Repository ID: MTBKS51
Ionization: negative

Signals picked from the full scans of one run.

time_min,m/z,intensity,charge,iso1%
17.50,747.472,5.9e2,1,50
17.50,707.441,4.8e2,1,45
17.50,713.418,3.3e2,1,43
17.50,1122.861,3.1e2,-,-
17.50,773.530,2.1e2,1,34
17.50,667.411,1.6e2,-,-
17.50,809.500,9.1e1,1,68
17.50,859.620,6.7e1,-,-
17.51,711.507,6.6e1,-,-
17.52,1065.791,1.0e2,-,-
17.52,1137.872,9.4e1,-,-
17.52,1151.856,7.1e1,-,-
17.55,465.356,4.9e2,-,-
17.56,917.684,1.1e2,-,-
17.58,684.518,1.0e2,-,-
17.58,452.350,9.7e1,-,-
17.58,1104.858,7.4e1,-,-
17.59,983.783,1.1e2,1,56
17.59,1103.832,9.3e1,-,-
17.59,951.780,8.6e1,-,-
17.60,205.872,1.4e2,-,-
17.61,114.938,2.6e2,-,-
17.62,998.808,1.5e2,-,-
17.62,203.873,1.4e2,-,-
17.62,1089.834,1.3e2,-,-
17.62,214.840,9.0e1,-,-
17.62,1141.825,8.5e1,1,84
17.62,909.739,6.8e1,-,-
17.62,1094.851,6.7e1,-,-
17.62,123.906,6.7e1,-,-
17.63,669.496,1.3e3,1,46
17.64,683.509,2.1e2,-,-
17.64,918.689,7.5e1,-,-
17.64,691.489,7.1e1,-,-
17.64,769.417,7.1e1,1,74
17.65,713.520,6.9e1,-,-
17.66,685.522,3.8e2,1,44
17.66,997.805,2.1e2,-,-
17.66,1011.788,7.3e1,-,-
17.67,1064.801,1.5e2,1,67
17.67,684.513,1.2e2,-,-
17.67,452.348,8.6e1,-,-
17.67,1011.777,7.7e1,-,-
17.67,1131.848,7.5e1,1,77
17.68,1136.869,1.3e2,-,-
17.69,885.681,3.8e2,1,69
17.69,999.809,1.8e2,1,57
17.70,915.673,3.6e2,1,74
17.70,1063.793,2.2e2,-,-
17.70,1049.804,1.6e2,-,-
17.70,573.438,1.5e2,-,-
17.70,965.798,1.4e2,1,77
17.70,466.346,1.0e2,-,-
17.71,529.430,6.5e2,1,41
17.71,979.780,1.0e2,1,67
17.71,929.712,8.9e1,-,-
17.71,889.671,8.5e1,-,-
17.71,1143.846,7.5e1,-,-
17.71,1035.775,6.8e1,-,-
17.71,909.733,6.6e1,-,-
17.72,899.664,9.0e1,-,-
17.72,647.425,7.7e1,-,-
17.73,1105.865,1.7e3,1,82
17.73,887.678,3.1e2,1,56
17.73,1049.795,1.6e2,1,77
17.73,1123.858,1.0e2,-,-
17.73,1103.843,9.1e1,1,81
17.73,629.456,6.8e1,-,-
17.73,1225.899,6.7e1,-,-
17.74,1091.851,3.8e2,1,79
17.74,1147.877,2.1e2,-,-
17.74,797.411,1.8e2,1,60
17.74,1064.791,1.8e2,1,60
17.74,1141.838,8.8e1,-,-
17.74,720.484,8.6e1,-,-
17.74,859.597,7.5e1,-,-
17.75,697.487,2.9e3,1,48
17.75,806.628,6.6e1,-,-
17.76,1050.796,1.2e2,1,57
17.77,1093.852,1.5e2,-,-
17.77,965.808,1.5e2,-,-
17.77,900.681,7.2e1,-,-
17.77,1127.841,7.0e1,-,-
17.78,613.433,3.0e2,-,-
17.78,901.688,1.9e2,1,67
17.78,1149.866,1.2e2,-,-
17.78,873.675,8.2e1,-,-
17.78,452.343,7.6e1,-,-
17.79,465.339,2.5e2,-,-
17.79,983.775,7.3e1,-,-
17.82,190.931,7.8e2,-,-
17.82,615.709,2.8e2,-,-
17.82,773.589,1.9e2,-,-
17.82,461.791,1.7e2,-,-
17.82,687.642,1.7e2,-,-
17.82,529.716,1.1e2,-,-
17.82,701.627,1.1e2,-,-
17.82,799.574,1.0e2,-,-
17.82,764.587,9.6e1,-,-
17.82,1110.411,9.4e1,-,-
